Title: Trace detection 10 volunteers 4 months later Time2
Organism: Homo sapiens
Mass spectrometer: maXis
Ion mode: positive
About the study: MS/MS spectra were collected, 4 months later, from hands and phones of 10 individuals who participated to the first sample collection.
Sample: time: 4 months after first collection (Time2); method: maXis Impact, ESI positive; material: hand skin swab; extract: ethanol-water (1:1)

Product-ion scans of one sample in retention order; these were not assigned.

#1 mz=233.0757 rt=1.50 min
[233.078:1000]
[120.077:309]
[201.057:296]
[97.993:292]
[193.976:266]
[200.037:253]
[139.112:232]
[213.099:227]
[98.983:223]
[191.979:215]
[179.006:202]
[209.077:193]
[218.064:193]
[187.099:167]
[199.101:163]
[218.243:116]
[214.147:107]
[114.090:56]

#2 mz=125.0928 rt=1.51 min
[125.093:1000]
[84.960:966]
[81.065:883]
[83.046:867]
[110.918:867]
[91.051:833]
[110.974:733]

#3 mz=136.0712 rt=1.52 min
[136.073:1000]
[119.043:104]
[124.030:94]
[125.034:85]
[116.016:73]
[96.989:66]
[118.040:61]
[124.001:59]
[125.016:52]
[116.970:51]
[94.895:43]
[133.041:25]

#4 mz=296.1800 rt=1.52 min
[183.099:1000]
[184.097:219]
[83.086:107]
[236.036:107]
[271.033:105]
[291.038:105]
[130.057:104]
[233.904:104]
[212.966:102]
[177.019:97]
[182.073:95]
[294.140:95]
[173.093:94]
[125.096:92]
[239.229:92]
[247.041:88]
[192.123:85]
[217.075:85]

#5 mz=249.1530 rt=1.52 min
[249.153:1000]
[136.073:561]
[231.218:346]
[129.027:304]
[114.090:290]
[201.040:280]
[226.143:262]
[151.077:243]
[133.096:206]
[117.075:192]
[171.070:145]
[190.120:140]
[157.032:79]
[221.031:65]

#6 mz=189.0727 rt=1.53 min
[146.059:1000]
[144.079:468]
[189.069:359]
[128.966:198]
[170.060:190]
[118.059:184]
[165.002:181]
[125.983:172]
[100.993:161]
[135.048:158]
[129.058:155]
[84.956:149]
[160.072:144]
[162.002:141]
[147.055:138]
[95.048:132]
[116.968:124]
[119.970:124]

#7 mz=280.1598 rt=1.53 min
[280.162:1000]
[149.024:280]
[194.067:253]
[213.041:201]
[167.072:188]
[160.102:184]
[136.074:181]
[187.955:181]
[263.132:181]
[119.032:174]
[268.072:174]
[223.107:171]
[101.955:168]
[238.126:168]
[109.041:164]
[259.067:151]
[116.074:148]
[265.008:148]

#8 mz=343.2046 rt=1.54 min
[183.098:1000]
[341.261:243]
[163.070:234]
[341.230:173]
[96.082:168]
[139.105:158]
[126.102:156]
[239.030:148]
[240.972:146]
[332.689:146]
[180.102:141]
[105.037:139]
[251.058:131]
[319.055:129]
[184.102:126]
[238.095:124]
[248.131:124]
[133.087:122]

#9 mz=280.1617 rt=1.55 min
[280.164:1000]
[246.081:266]
[127.072:262]
[220.055:258]
[160.039:238]
[149.024:234]
[196.055:230]
[165.115:222]
[219.079:222]
[202.072:218]
[211.076:190]
[217.139:190]
[97.105:185]
[185.988:185]
[249.053:181]
[201.041:177]
[154.066:169]
[219.053:169]

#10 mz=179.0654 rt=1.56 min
[159.097:1000]
[171.088:1000]
[167.064:974]
[179.065:881]
[171.052:842]
[150.018:816]
[138.081:803]
[144.107:790]
[136.079:776]
[162.938:724]
[155.029:631]
[162.075:619]
[121.964:592]
[143.106:592]
[124.050:579]
[160.012:474]
[151.033:421]
[145.923:329]

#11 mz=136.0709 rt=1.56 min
[136.073:1000]
[113.965:115]
[123.877:94]
[124.013:86]
[110.970:74]
[121.095:71]

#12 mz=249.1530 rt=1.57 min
[249.155:1000]
[183.103:388]
[136.072:353]
[171.091:287]
[174.918:275]
[190.007:225]
[231.157:225]
[167.108:221]
[188.914:221]
[222.071:221]
[154.083:217]
[244.128:213]
[180.083:190]
[159.122:186]
[190.084:178]
[207.019:178]
[125.103:174]
[167.072:155]

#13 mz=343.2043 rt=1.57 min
[183.099:1000]
[86.096:121]
[198.041:117]
[205.986:115]
[327.198:105]
[229.122:103]
[341.234:103]
[164.083:99]
[184.104:99]
[325.091:99]
[163.086:98]
[248.018:98]
[193.112:92]
[322.073:89]
[287.039:87]
[299.120:85]
[251.004:80]
[278.160:80]

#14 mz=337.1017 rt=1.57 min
[337.102:1000]
[223.093:530]
[290.974:492]
[187.931:470]
[225.109:470]
[335.184:470]
[136.065:462]
[140.048:455]
[139.046:439]
[199.064:424]
[223.053:417]
[307.990:417]
[166.052:409]
[241.105:409]
[114.977:402]
[251.083:402]
[181.054:394]
[245.064:394]

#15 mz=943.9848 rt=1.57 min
[183.099:1000]
[462.077:626]
[557.061:598]
[414.442:579]
[470.966:551]
[205.093:495]
[331.025:495]
[719.731:495]
[692.993:486]
[387.071:477]
[598.074:477]
[426.387:458]
[601.964:448]
[603.019:336]
[791.096:318]
[926.803:318]
[539.081:308]
[512.815:299]

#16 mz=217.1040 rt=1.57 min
[181.134:1000]
[139.056:899]
[171.135:727]
[202.134:717]
[192.998:677]
[121.065:596]
[185.042:596]
[166.003:566]
[198.131:566]
[183.060:535]
[135.080:525]
[173.133:525]
[194.081:505]
[199.133:505]
[182.065:465]
[201.077:465]
[183.109:374]
[188.024:313]

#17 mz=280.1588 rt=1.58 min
[232.057:1000]
[199.059:900]
[236.168:800]
[253.004:755]
[107.010:722]
[106.051:689]
[123.119:689]
[194.991:689]
[121.060:633]
[197.118:622]
[147.075:611]
[172.074:611]
[196.903:600]
[251.007:600]
[149.022:589]
[268.082:577]
[181.051:567]
[190.068:567]

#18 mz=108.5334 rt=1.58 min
[96.039:1000]
[100.035:930]
[95.027:368]

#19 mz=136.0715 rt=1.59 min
[136.073:1000]
[124.035:66]
[126.031:65]
[115.045:64]
[119.944:58]
[97.987:55]
[116.978:55]
[117.979:55]
[116.929:50]
[129.043:50]
[115.973:49]
[115.958:11]

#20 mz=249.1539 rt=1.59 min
[136.073:1000]
[249.153:695]
[183.100:150]
[167.074:146]
[109.043:135]
[220.111:135]
[230.151:135]
[228.984:132]
[161.025:126]
[209.959:123]
[204.080:117]
[143.107:112]
[204.049:101]
[137.077:99]
[170.038:99]
[141.024:81]
[213.120:74]
[233.079:70]

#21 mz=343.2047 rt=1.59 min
[183.097:1000]
[184.099:238]
[163.075:113]
[110.070:108]
[181.121:93]
[307.072:92]
[136.079:89]
[153.960:86]
[229.864:85]
[181.014:83]
[205.096:82]
[327.186:82]
[164.900:81]
[179.189:81]
[201.182:78]
[317.135:78]
[310.212:75]
[86.094:74]

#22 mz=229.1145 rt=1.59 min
[229.118:1000]
[118.084:900]
[183.113:835]
[114.090:515]
[168.102:360]
[178.035:330]
[125.058:320]
[146.961:315]
[116.072:310]
[115.958:295]
[128.961:295]
[158.959:295]
[184.110:295]
[157.117:285]
[115.090:255]
[188.018:255]
[118.105:250]
[147.118:240]

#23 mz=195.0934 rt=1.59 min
[195.090:1000]
[136.073:404]
[137.082:352]
[97.063:329]
[162.055:319]
[154.098:296]
[138.034:291]
[135.057:272]
[185.063:272]
[118.133:258]
[130.119:253]
[155.063:235]
[167.077:225]
[97.989:221]
[177.115:221]
[86.096:216]
[130.994:216]
[159.067:216]

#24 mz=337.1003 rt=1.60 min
[205.096:1000]
[152.084:928]
[224.148:867]
[157.057:771]
[276.086:759]
[335.147:759]
[163.032:747]
[136.075:711]
[183.097:699]
[217.081:699]
[181.030:674]
[262.042:674]
[279.013:674]
[152.067:662]
[335.114:650]
[271.105:638]
[197.051:626]
[187.007:602]

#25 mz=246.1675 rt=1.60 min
[199.062:1000]
[246.168:1000]
[114.093:717]
[137.033:687]
[84.045:666]
[144.102:666]
[184.102:656]
[193.131:606]
[109.064:596]
[151.043:575]
[169.983:565]
[210.011:545]
[214.013:545]
[148.039:535]
[185.004:525]
[229.106:525]
[135.060:515]
[188.062:515]

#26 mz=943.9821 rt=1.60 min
[404.919:1000]
[499.388:811]
[705.408:756]
[223.101:700]
[742.021:700]
[426.958:689]
[738.458:689]
[519.072:589]
[277.108:578]
[502.582:545]
[330.822:533]
[183.092:511]
[606.126:511]
[637.559:500]
[679.096:489]
[674.033:478]
[549.999:467]
[640.110:467]

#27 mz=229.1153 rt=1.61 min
[183.109:1000]
[229.118:784]
[118.084:588]
[207.099:353]
[198.133:319]
[211.148:309]
[161.005:299]
[196.088:294]
[125.059:289]
[129.056:289]
[117.940:274]
[121.104:274]
[186.107:270]
[169.076:260]
[151.040:255]
[185.128:250]
[189.922:245]
[152.954:240]

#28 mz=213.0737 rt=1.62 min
[125.984:1000]
[84.958:761]
[213.071:495]
[193.089:415]
[184.057:362]
[193.059:362]
[153.028:356]
[172.058:346]
[167.077:298]
[203.080:298]
[115.070:292]
[150.075:287]
[98.983:277]
[196.098:277]
[129.058:271]
[152.111:266]
[195.130:266]
[110.066:250]

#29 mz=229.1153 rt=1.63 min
[229.117:1000]
[183.113:593]
[184.119:556]
[169.086:454]
[186.953:431]
[178.121:417]
[84.043:338]
[211.099:319]
[209.063:296]
[191.048:292]
[163.067:282]
[205.989:278]
[209.984:278]
[116.076:273]
[204.988:273]
[182.016:269]
[141.958:264]
[118.083:259]

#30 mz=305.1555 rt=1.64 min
[305.155:1000]
[303.187:361]
[284.029:228]
[132.026:225]
[114.101:214]
[225.034:211]
[257.245:207]
[133.096:200]
[181.230:189]
[283.051:189]
[139.036:186]
[107.065:175]
[172.063:175]
[116.074:165]
[228.129:165]
[277.052:165]
[245.072:161]
[267.066:161]

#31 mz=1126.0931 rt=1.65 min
[205.097:1000]
[922.004:779]
[188.071:530]
[206.099:341]
[923.007:329]
[604.221:309]
[947.744:285]
[726.092:277]
[581.946:273]
[570.923:265]
[453.962:241]
[170.056:233]
[1052.452:233]
[827.034:221]
[691.474:217]
[931.935:217]
[687.038:197]
[677.970:193]

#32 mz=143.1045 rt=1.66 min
[143.104:1000]
[125.096:720]
[107.085:331]
[83.084:306]
[97.097:178]
[84.957:172]
[85.064:155]
[117.977:149]
[112.994:130]
[119.050:130]
[133.025:122]
[81.069:112]
[104.007:110]
[128.018:110]
[132.986:110]
[117.045:106]
[76.928:103]
[140.979:103]

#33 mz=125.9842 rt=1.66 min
[115.026:1000]
[84.959:977]
[83.048:590]
[79.017:583]
[125.987:496]
[113.976:488]
[85.072:457]
[102.978:457]
[109.062:457]
[99.028:386]
[103.999:315]
[110.970:291]
[108.087:283]
[110.991:268]

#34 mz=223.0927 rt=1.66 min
[223.094:1000]
[182.995:280]
[201.132:247]
[163.075:236]
[177.058:236]
[191.033:233]
[141.031:225]
[180.955:225]
[205.079:218]
[200.981:211]
[113.961:207]
[177.107:207]
[198.941:193]
[141.972:189]
[145.066:189]
[141.958:185]
[181.075:182]
[204.071:175]

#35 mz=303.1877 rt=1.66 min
[137.058:1000]
[222.121:792]
[203.040:771]
[158.126:719]
[213.079:677]
[114.050:625]
[116.067:615]
[144.061:615]
[229.071:615]
[178.120:604]
[167.066:594]
[184.100:583]
[265.984:583]
[190.045:542]
[256.132:542]
[114.090:490]
[149.024:490]
[172.060:490]

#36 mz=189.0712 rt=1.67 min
[146.059:1000]
[144.079:299]
[170.060:235]
[118.064:232]
[84.020:180]
[165.058:165]
[131.969:163]
[143.102:163]
[179.072:158]
[129.090:148]
[143.071:148]
[97.987:146]
[91.051:141]
[143.959:141]
[101.062:138]
[147.063:136]
[171.064:136]
[116.067:133]

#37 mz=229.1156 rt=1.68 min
[183.111:1000]
[229.119:967]
[118.087:707]
[186.085:450]
[145.957:289]
[183.138:289]
[196.130:281]
[131.069:264]
[151.072:260]
[183.027:240]
[155.036:236]
[201.105:227]
[168.100:215]
[144.987:211]
[188.073:211]
[193.120:211]
[207.956:211]
[213.091:207]

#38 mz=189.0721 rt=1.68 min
[146.059:1000]
[144.079:334]
[189.071:279]
[183.898:251]
[115.058:222]
[156.040:219]
[143.103:216]
[170.079:202]
[118.063:196]
[121.102:187]
[170.056:179]
[176.028:176]
[144.976:164]
[107.123:161]
[148.970:159]
[178.061:159]
[148.066:153]
[107.053:150]

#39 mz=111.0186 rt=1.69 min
[97.029:1000]
[109.039:956]
[79.018:555]
[100.011:533]
[91.004:503]
[88.022:474]
[99.014:467]
[99.899:467]
[100.029:453]
[96.011:401]
[87.001:394]
[102.033:380]
[97.008:372]
[90.004:299]
[106.010:241]
[82.916:102]

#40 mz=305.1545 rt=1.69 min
[305.157:1000]
[289.265:374]
[263.094:357]
[116.065:346]
[156.071:335]
[262.881:330]
[213.989:313]
[275.722:313]
[283.037:313]
[138.060:308]
[303.194:291]
[190.081:286]
[263.065:286]
[220.076:275]
[273.147:275]
[109.075:258]
[217.078:253]
[251.266:253]

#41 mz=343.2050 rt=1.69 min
[183.101:1000]
[317.982:274]
[265.167:239]
[214.152:225]
[218.067:225]
[227.132:225]
[233.076:225]
[282.060:222]
[228.120:212]
[241.925:209]
[267.034:209]
[211.114:196]
[187.091:190]
[278.080:190]
[323.206:190]
[182.092:186]
[338.244:183]
[213.149:177]

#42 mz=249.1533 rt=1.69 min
[249.152:1000]
[136.073:709]
[214.123:524]
[236.088:476]
[195.125:468]
[191.068:444]
[217.145:444]
[216.032:427]
[199.056:419]
[117.088:387]
[175.149:363]
[127.047:355]
[207.067:339]
[231.048:339]
[179.007:323]
[167.025:314]
[217.010:202]
[219.852:161]

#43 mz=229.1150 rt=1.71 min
[229.118:1000]
[183.112:510]
[189.010:393]
[188.794:296]
[118.085:292]
[159.044:287]
[181.957:287]
[175.113:283]
[186.118:279]
[219.112:275]
[146.956:267]
[217.057:263]
[118.961:259]
[187.070:259]
[114.086:251]
[198.032:251]
[141.017:247]
[126.098:239]

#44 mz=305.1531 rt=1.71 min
[305.155:1000]
[115.088:175]
[137.057:170]
[167.100:170]
[224.163:170]
[190.065:167]
[200.079:167]
[257.080:164]
[90.059:156]
[211.016:151]
[231.878:141]
[282.013:141]
[159.099:135]
[185.115:135]
[237.028:135]
[215.018:133]
[202.998:130]
[236.021:130]

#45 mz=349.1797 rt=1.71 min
[349.180:1000]
[240.985:261]
[141.166:254]
[315.075:239]
[204.108:231]
[185.082:220]
[250.047:216]
[235.046:213]
[230.148:209]
[183.106:198]
[189.087:198]
[279.047:194]
[120.062:183]
[295.106:175]
[320.044:175]
[347.166:175]
[128.068:172]
[188.069:172]

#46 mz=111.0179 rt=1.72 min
[88.022:1000]
[88.001:941]
[101.011:566]
[98.005:529]
[109.018:522]
[82.994:500]
[99.006:500]
[97.028:478]
[87.005:441]
[109.040:441]
[100.031:382]
[97.010:375]
[82.021:346]
[102.039:316]
[100.995:206]
[100.863:169]
[108.931:162]
[88.059:96]

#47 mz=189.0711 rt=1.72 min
[146.060:1000]
[144.080:503]
[167.067:319]
[162.009:305]
[165.965:305]
[142.073:291]
[150.027:287]
[170.056:277]
[107.088:263]
[178.051:263]
[171.080:258]
[189.068:258]
[170.080:254]
[164.908:249]
[141.955:244]
[184.982:244]
[147.933:240]
[166.067:240]

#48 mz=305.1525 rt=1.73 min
[305.152:1000]
[185.006:214]
[276.128:174]
[272.079:142]
[294.057:142]
[242.092:140]
[169.053:135]
[233.152:131]
[191.125:120]
[257.142:113]
[288.176:113]
[271.141:111]
[130.085:106]
[235.040:106]
[255.034:106]
[155.068:102]
[219.141:99]
[118.997:97]

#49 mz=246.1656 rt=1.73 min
[114.098:1000]
[127.099:869]
[85.030:857]
[229.041:833]
[229.148:798]
[181.054:750]
[229.125:679]
[115.081:667]
[160.977:655]
[183.100:643]
[188.100:643]
[211.128:643]
[143.114:631]
[199.070:631]
[211.154:607]
[181.016:548]
[214.143:536]
[148.059:524]

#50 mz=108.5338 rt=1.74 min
[96.007:1000]
[105.030:885]

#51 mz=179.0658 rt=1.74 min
[150.012:1000]
[153.065:1000]
[146.033:973]
[171.080:889]
[155.038:778]
[161.038:778]
[165.048:723]
[119.080:708]
[137.016:708]
[160.972:708]
[121.104:681]
[123.043:653]
[158.004:653]
[167.051:653]
[137.072:625]
[132.003:597]
[124.063:556]
[84.956:486]

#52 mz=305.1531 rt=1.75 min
[305.157:1000]
[261.080:130]
[116.074:116]
[255.031:114]
[278.163:112]
[288.122:105]
[241.987:103]
[227.066:101]
[233.116:99]
[262.010:99]
[137.059:97]
[182.014:96]
[281.020:96]
[278.900:92]
[287.105:92]
[245.061:90]
[187.107:87]
[207.053:87]

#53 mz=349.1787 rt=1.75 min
[349.183:1000]
[270.960:341]
[165.051:309]
[185.073:257]
[339.695:253]
[219.088:233]
[205.995:221]
[123.039:213]
[205.096:209]
[158.974:201]
[181.064:201]
[217.042:197]
[256.148:193]
[185.088:189]
[293.058:189]
[289.086:185]
[189.067:177]
[308.112:177]

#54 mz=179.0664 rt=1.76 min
[124.048:1000]
[132.006:934]
[142.064:760]
[143.994:703]
[179.066:645]
[166.052:636]
[168.082:579]
[167.061:570]
[122.085:512]
[127.072:446]
[105.033:438]
[107.051:413]
[150.013:397]
[80.059:388]
[112.988:380]
[151.033:380]
[158.056:380]
[160.049:380]

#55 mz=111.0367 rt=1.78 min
[102.031:1000]
[97.012:822]
[96.007:720]
[87.001:610]
[99.011:610]
[88.017:568]
[100.010:568]
[82.994:551]
[82.019:483]
[100.029:449]
[99.867:331]
[79.015:246]

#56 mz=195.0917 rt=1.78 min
[136.073:1000]
[183.068:714]
[94.065:634]
[153.948:616]
[159.041:527]
[151.038:518]
[171.044:518]
[172.975:500]
[165.066:491]
[151.812:482]
[105.028:455]
[166.992:455]
[143.102:447]
[122.019:420]
[149.009:402]
[154.969:393]
[149.094:357]
[183.027:357]

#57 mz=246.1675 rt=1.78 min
[187.081:1000]
[180.059:885]
[192.134:846]
[139.049:833]
[192.029:769]
[222.062:769]
[228.938:743]
[213.966:692]
[183.030:680]
[116.968:654]
[118.064:654]
[228.147:654]
[90.055:602]
[199.070:590]
[210.114:590]
[220.960:564]
[141.100:551]
[97.059:513]

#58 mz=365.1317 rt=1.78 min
[343.185:1000]
[196.107:925]
[183.106:750]
[167.070:738]
[320.190:725]
[215.109:688]
[219.097:663]
[305.244:663]
[259.077:650]
[323.314:650]
[347.089:650]
[363.046:650]
[155.053:638]
[321.124:638]
[361.243:638]
[139.041:625]
[363.157:613]
[263.094:600]

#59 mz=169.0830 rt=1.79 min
[90.975:1000]
[151.028:935]
[147.055:902]
[150.034:885]
[105.032:869]
[149.963:869]
[109.064:836]
[154.962:836]
[169.083:836]
[151.074:754]
[159.069:705]
[141.050:640]
[130.999:590]
[144.961:541]
[123.081:148]

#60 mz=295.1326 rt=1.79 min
[183.099:1000]
[293.205:862]
[208.982:767]
[275.091:681]
[216.108:595]
[177.040:586]
[230.060:561]
[220.153:543]
[115.096:535]
[114.105:526]
[147.046:526]
[101.057:474]
[277.118:474]
[259.106:466]
[183.122:448]
[232.026:422]
[293.138:422]
[136.070:405]
